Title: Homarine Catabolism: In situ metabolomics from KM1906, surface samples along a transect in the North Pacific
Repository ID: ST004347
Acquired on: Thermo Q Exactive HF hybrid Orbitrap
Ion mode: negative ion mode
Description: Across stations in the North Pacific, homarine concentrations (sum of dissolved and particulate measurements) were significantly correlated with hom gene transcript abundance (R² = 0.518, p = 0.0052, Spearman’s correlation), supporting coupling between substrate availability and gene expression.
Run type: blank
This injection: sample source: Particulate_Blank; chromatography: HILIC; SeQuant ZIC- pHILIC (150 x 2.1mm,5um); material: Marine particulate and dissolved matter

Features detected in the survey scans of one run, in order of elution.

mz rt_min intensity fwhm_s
118.040 6.96 1.2e5 19
130.040 6.96 1.2e5 20
159.066 6.96 1.1e5 24
175.061 6.96 6.9e4 15
201.113 6.96 5.7e4 35
300.979 6.98 2.1e5 13
114.935 6.98 2.1e5 16
128.993 6.98 1.5e5 27
61.036 6.98 5.2e4 8
172.976 6.98 4.2e4 8
79.956 6.99 1.1e5 34
124.990 7.01 2.9e5 28
129.055 7.01 4.6e4 15
113.035 7.01 4.0e4 6
95.983 7.02 2.2e5 20
129.001 7.02 5.9e4 25
115.003 7.02 5.7e4 22
151.039 7.02 5.5e4 23
78.966 7.04 2.1e5 94
115.033 7.05 1.1e5 15
143.070 7.05 4.9e4 5
269.249 7.05 4.6e4 6
111.936 7.07 4.3e4 15
123.901 7.08 1.0e5 50
108.986 7.08 8.6e4 18
111.019 7.08 4.8e4 13
300.963 7.10 1.4e5 28
170.996 7.10 1.1e5 28
125.994 7.10 6.4e4 25
265.157 7.10 4.1e4 9
248.080 7.11 6.0e4 22
87.008 7.13 5.4e4 22
93.017 7.13 5.1e4 10
170.027 7.16 4.2e4 7
158.016 7.17 4.2e4 12
78.966 7.19 2.1e5 104
151.062 7.22 2.3e5 23
145.051 7.22 1.7e5 3
92.024 7.22 1.1e5 7
169.098 7.22 1.1e5 92
150.066 7.22 7.8e4 7
136.936 7.22 6.9e4 35
124.981 7.23 4.5e4 11
184.937 7.23 4.1e4 13
233.924 7.25 9.2e4 33
131.083 7.26 2.5e5 22
78.973 7.26 5.2e4 13
283.630 7.28 4.5e4 17
474.286 7.28 4.3e4 24
212.235 7.30 1.4e5 15
178.996 7.30 7.3e4 18
311.902 7.30 6.0e4 27
411.090 7.30 5.8e4 12
288.909 7.31 7.3e4 17
95.975 7.33 2.0e5 23
155.946 7.34 2.0e5 68
103.039 7.34 9.6e4 35
164.035 7.34 8.6e4 80
94.997 7.34 5.3e4 60
100.039 7.34 4.5e4 13
169.086 7.34 3.8e4 8
114.935 7.36 1.4e5 18
93.017 7.36 5.3e4 33
129.055 7.36 4.1e4 6
293.891 7.36 3.9e4 9
174.961 7.37 8.2e4 21
63.961 7.37 4.5e4 16
171.102 7.39 4.8e4 8
292.892 7.40 2.4e5 26
212.019 7.40 8.4e4 12
272.884 7.40 8.2e4 96
236.987 7.40 5.7e4 13
219.175 7.40 4.2e4 13
140.965 7.42 1.7e5 55
156.943 7.42 1.3e5 59
117.928 7.42 5.4e4 43
269.249 7.43 4.8e4 23
107.024 7.45 4.2e4 5
241.217 7.45 3.9e4 14
136.051 7.46 8.7e4 9
110.035 7.46 6.5e4 8
148.051 7.46 5.8e4 15
186.078 7.46 5.4e4 6
111.019 7.46 4.3e4 15
111.055 7.48 4.8e4 18
124.051 7.48 4.6e4 6
184.085 7.49 6.7e4 21
112.998 7.49 4.3e4 8
122.084 7.51 1.0e5 13
265.158 7.51 3.9e4 12
111.936 7.51 3.8e4 6
195.905 7.53 7.5e4 41
212.018 7.59 7.5e4 8
262.729 7.60 6.1e4 6
95.028 7.60 5.2e4 11
99.019 7.60 4.2e4 6
61.017 7.62 3.2e5 13
94.930 7.62 7.1e4 17
96.008 7.62 6.3e4 8
107.043 7.62 4.5e4 5
94.963 7.63 4.9e4 32
255.881 7.65 2.2e5 36
93.044 7.65 6.3e4 50
307.678 7.65 5.3e4 14
408.839 7.67 1.4e5 43
180.826 7.67 1.4e5 21
334.856 7.67 8.3e4 35
124.051 7.67 4.4e4 5
148.051 7.68 7.4e4 5
215.083 7.70 4.1e4 7
253.884 7.71 2.6e5 31
171.102 7.71 5.0e4 10
158.016 7.71 4.2e4 8
300.685 7.73 1.4e5 20
129.055 7.73 4.3e4 18
182.824 7.74 2.6e5 21
333.859 7.74 1.5e5 27
102.055 7.76 1.5e5 226
227.273 7.76 8.6e4 26
174.906 7.76 6.9e4 7
169.849 7.77 1.2e5 35
68.024 7.77 6.4e4 9
206.101 7.77 5.6e4 25
63.961 7.77 4.3e4 19
145.051 7.79 2.9e5 10
65.013 7.79 2.0e5 6
92.024 7.79 2.0e5 4
120.056 7.79 1.8e5 10
105.045 7.79 1.8e5 10
121.051 7.79 1.4e5 14
123.055 7.79 1.3e5 15
136.051 7.79 1.2e5 10
134.035 7.79 1.2e5 6
95.024 7.79 1.2e5 9
118.040 7.79 1.1e5 12
173.082 7.79 8.2e4 11
310.675 7.79 7.6e4 15
162.066 7.79 7.2e4 8
88.039 7.79 4.8e4 23
132.056 7.81 3.2e5 8
82.040 7.81 1.7e5 12
82.029 7.81 1.5e5 9
410.837 7.81 1.4e5 35
184.822 7.81 1.3e5 22
305.680 7.81 9.8e4 17
167.851 7.81 9.6e4 24
301.683 7.81 9.5e4 23
222.765 7.81 5.5e4 12
262.728 7.81 4.1e4 9
303.681 7.82 1.3e5 24
314.849 7.82 7.0e4 36
238.127 7.82 6.3e4 18
308.676 7.84 2.1e5 21
212.017 7.84 1.0e5 62
75.008 7.85 3.0e5 234
141.000 7.85 2.0e5 82
68.013 7.85 1.9e5 8
65.997 7.85 1.5e5 10
171.067 7.85 1.3e5 8
300.980 7.85 1.3e5 6
130.040 7.85 1.2e5 6
114.019 7.85 1.0e5 9
131.035 7.85 1.0e5 10
72.992 7.85 8.4e4 58
159.066 7.85 8.4e4 14
150.937 7.85 8.0e4 67
111.019 7.85 6.7e4 8
122.967 7.85 5.3e4 10
176.904 7.85 4.8e4 5
100.039 7.85 4.4e4 17
256.879 7.87 1.7e5 37
87.008 7.87 4.3e4 10
94.996 7.87 4.2e4 13
331.861 7.88 1.4e5 35
150.066 7.88 1.0e5 11
194.939 7.88 7.5e4 4
312.851 7.88 7.2e4 27
146.024 7.88 6.9e4 19
260.730 7.90 7.8e4 31
201.113 7.90 6.6e4 54
212.937 7.91 1.2e5 8
212.132 7.91 9.9e4 47
206.163 7.91 8.1e4 24
215.083 7.91 4.5e4 6
258.733 7.93 8.6e4 24
140.965 7.96 2.0e5 36
143.070 7.96 5.2e4 19
227.057 8.00 5.5e4 28
114.935 8.02 1.5e5 30
94.962 8.02 5.8e4 18
107.024 8.02 4.3e4 6
212.132 8.03 8.9e4 22
227.271 8.03 8.1e4 36
283.630 8.03 4.4e4 7
194.939 8.07 7.5e4 29
78.973 8.07 6.2e4 9
112.998 8.07 5.9e4 22
102.988 8.07 4.8e4 8
206.952 8.07 4.3e4 11
157.011 8.08 8.0e4 65
134.972 8.10 4.1e4 23
214.080 8.11 3.1e5 72
161.045 8.11 5.0e4 11
146.024 8.13 4.7e4 10
471.943 8.14 1.5e5 22
300.979 8.14 1.3e5 24
71.013 8.14 5.7e4 28
122.967 8.14 4.7e4 15
123.518 8.14 4.0e4 13
140.965 8.16 2.1e5 32
61.017 8.16 1.9e5 13
130.040 8.16 1.0e5 24
560.875 8.16 9.7e4 20
148.051 8.16 9.6e4 5
228.070 8.16 6.6e4 61
212.240 8.16 5.7e4 7
173.082 8.16 5.3e4 26
192.951 8.16 5.1e4 16
103.039 8.16 4.8e4 6
94.997 8.16 3.9e4 8
180.957 8.17 9.5e4 44
65.997 8.17 8.1e4 8
137.035 8.17 7.6e4 29
124.050 8.17 6.7e4 5
110.035 8.17 6.1e4 7
138.066 8.17 4.4e4 8
95.024 8.19 5.7e4 10
238.949 8.19 4.9e4 9
185.154 8.19 4.0e4 13
268.071 8.20 6.8e4 78
242.104 8.20 4.6e4 16
227.275 8.22 7.8e4 33
129.055 8.22 6.3e4 18
137.986 8.22 5.5e4 33
91.021 8.23 2.4e5 127
114.935 8.23 1.2e5 5
336.899 8.23 5.9e4 6
256.947 8.25 5.1e4 11
111.019 8.25 4.8e4 13
78.973 8.25 4.4e4 20
172.976 8.26 8.4e4 50
135.960 8.26 6.9e4 30
312.899 8.26 5.3e4 6
235.953 8.28 2.6e5 35
310.902 8.28 2.6e5 25
170.996 8.30 1.4e5 32
195.905 8.30 9.4e4 27
187.061 8.30 5.2e4 27
95.983 8.30 5.0e4 11
135.035 8.30 4.8e4 25
195.051 8.30 4.1e4 17
164.035 8.31 7.0e4 29
270.928 8.31 3.9e4 6
95.975 8.33 2.4e5 26
171.102 8.33 5.9e4 11
294.889 8.33 4.5e4 8
102.988 8.33 4.4e4 10
370.869 8.34 4.9e4 15
79.956 8.34 4.6e4 14
155.946 8.36 2.2e5 26
313.931 8.36 1.6e5 28
156.943 8.37 1.6e5 26
148.961 8.37 1.4e5 50
272.883 8.37 1.1e5 26
136.936 8.37 7.7e4 25
63.961 8.37 3.9e4 17
152.970 8.39 1.2e5 51
311.902 8.40 7.6e4 20
111.055 8.40 7.5e4 9
175.021 8.40 6.9e4 20
189.077 8.40 6.4e4 4
108.019 8.40 5.2e4 14
292.892 8.42 2.2e5 23
133.984 8.42 1.3e5 64
117.928 8.42 6.4e4 39
152.042 8.42 4.2e4 8
199.007 8.43 8.8e4 27
138.066 8.43 5.6e4 12
151.039 8.43 4.9e4 30
193.019 8.45 1.2e5 14
212.131 8.45 9.1e4 10
94.963 8.45 4.8e4 15
87.008 8.45 4.8e4 35
127.075 8.45 4.1e4 6
136.012 8.46 1.6e5 15
206.952 8.46 5.2e4 29
155.001 8.46 5.2e4 12
124.121 8.49 2.8e5 18
192.972 8.49 5.2e4 15
114.935 8.52 1.1e5 13
227.275 8.52 7.7e4 13
146.024 8.52 6.2e4 39
471.943 8.52 5.7e4 9
135.960 8.52 4.9e4 23
132.056 8.54 2.7e5 8
134.035 8.54 1.2e5 13
159.066 8.54 1.0e5 9
125.899 8.54 9.1e4 5
150.066 8.54 8.7e4 12
122.035 8.54 7.3e4 34
107.024 8.54 7.2e4 14
148.112 8.54 7.2e4 83
95.024 8.54 6.1e4 21
124.051 8.54 5.6e4 14
198.955 8.54 5.5e4 50
174.940 8.54 5.2e4 15
134.981 8.55 1.3e5 47
157.051 8.55 1.1e5 9
190.974 8.55 9.0e4 50
147.067 8.55 7.7e4 12
186.078 8.55 7.7e4 21
189.077 8.55 7.1e4 7
348.869 8.57 6.5e4 16
111.055 8.57 5.9e4 7
175.062 8.57 5.2e4 5
99.019 8.57 5.1e4 11
93.017 8.57 4.4e4 20
61.998 8.58 1.9e5 263
65.013 8.58 1.6e5 6
300.979 8.58 9.4e4 9
136.957 8.58 9.1e4 11
110.035 8.58 7.0e4 23
115.003 8.58 5.5e4 42
283.630 8.58 4.0e4 27
123.901 8.62 1.5e5 25
132.867 8.65 1.5e5 6
174.828 8.66 2.6e5 40
211.911 8.66 2.1e5 5
61.018 8.66 1.9e5 12
134.864 8.66 1.4e5 7
212.241 8.66 8.8e4 9
94.931 8.66 7.4e4 4
215.083 8.66 5.2e4 12
95.028 8.66 5.2e4 16
61.969 8.66 5.2e4 9
143.070 8.66 4.0e4 15
212.235 8.68 1.6e5 5
257.939 8.68 1.1e5 16
346.872 8.68 8.8e4 16
364.889 8.69 1.3e5 47
103.039 8.69 4.7e4 18
130.040 8.71 1.4e5 7
118.040 8.72 1.0e5 6
173.831 8.72 5.2e4 18
90.009 8.72 5.1e4 7
161.045 8.72 5.0e4 11
93.008 8.72 3.8e4 17
131.035 8.74 1.2e5 18
120.056 8.74 1.1e5 10
121.051 8.74 1.1e5 18
147.067 8.74 6.4e4 5
151.950 8.75 5.2e4 7
268.902 8.77 1.4e5 36
176.825 8.77 9.7e4 40
61.036 8.80 5.0e4 29
119.024 8.81 3.9e4 18
197.807 8.83 1.4e5 5
154.923 8.83 4.7e4 21
132.899 8.85 5.7e4 29
111.019 8.86 5.8e4 14
94.963 8.86 4.2e4 9
137.891 8.86 4.0e4 27
152.926 8.88 1.2e5 25
74.961 8.88 1.1e5 32
270.898 8.88 7.1e4 40
339.200 8.88 5.1e4 30
94.956 8.89 2.5e5 24
82.029 8.89 1.2e5 10
210.938 8.89 1.2e5 32
328.169 8.89 9.2e4 18
289.909 8.89 9.2e4 38
152.947 8.89 8.0e4 31
114.019 8.89 6.2e4 9
125.035 8.89 5.9e4 7
132.953 8.89 5.8e4 17
124.051 8.89 5.6e4 9
145.051 8.91 2.9e5 4
91.029 8.91 2.7e5 7
148.051 8.91 2.3e5 4
92.024 8.91 1.8e5 7
157.051 8.91 1.4e5 6
126.903 8.91 1.3e5 17
150.950 8.91 1.2e5 31
65.997 8.91 1.2e5 7
107.024 8.91 1.1e5 6
133.051 8.91 1.0e5 6
163.062 8.91 9.3e4 6
150.066 8.91 9.2e4 28
95.024 8.91 7.2e4 14
170.936 8.91 7.2e4 18
110.035 8.91 6.8e4 7
137.035 8.91 5.1e4 18
177.077 8.91 4.9e4 10
211.912 8.92 1.8e5 14
257.939 8.92 1.2e5 11
248.054 8.92 1.1e5 15
188.903 8.92 8.3e4 17
110.933 8.92 5.6e4 20
61.969 8.92 4.5e4 5
248.766 8.92 4.2e4 10
